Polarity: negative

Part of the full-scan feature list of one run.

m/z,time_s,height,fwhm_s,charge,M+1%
179.059,191,1.3e1,3,-,-
654.171,191,3.0e1,3,-,-
646.101,192,1.8e1,3,-,-
373.048,193,2.2e1,7,-,-
496.085,193,2.1e1,4,-,-
547.172,193,1.6e1,5,-,-
117.059,193,1.6e1,3,-,-
152.014,193,1.4e1,3,-,-
103.923,193,1.0e1,4,-,-
385.116,193,7.6e1,4,-,-
645.107,193,3.7e1,6,-,-
514.122,193,9.1e0,3,-,-
613.178,194,2.0e1,3,-,-
755.189,194,1.5e1,4,-,-
654.164,194,1.1e1,3,-,-
135.047,194,6.2e1,3,-,-
655.183,195,1.2e1,4,-,-
162.991,195,1.0e1,6,-,-
645.097,196,5.2e1,8,-,-
191.048,196,2.8e1,4,-,-
267.093,196,8.6e1,3,-,-
209.048,196,7.8e1,3,-,-
430.138,196,7.5e1,7,-,-
475.148,196,6.2e1,3,-,-
285.022,196,4.0e1,3,-,-
116.931,197,2.6e1,22,-,-
424.023,197,2.4e1,5,-,-
178.978,197,1.1e1,9,-,-
645.111,197,3.8e1,5,1,63
102.952,197,2.0e1,9,-,-
482.056,197,1.9e1,4,-,-
690.176,197,1.3e1,6,-,-
137.012,198,5.1e1,8,-,-
268.091,198,2.7e1,3,-,-
767.145,198,4.3e1,4,-,-
776.217,198,2.6e1,4,-,-
103.923,198,1.6e1,3,-,-
386.053,198,1.5e1,5,-,-
784.160,199,6.3e1,5,-,-
172.044,199,1.8e1,4,-,-
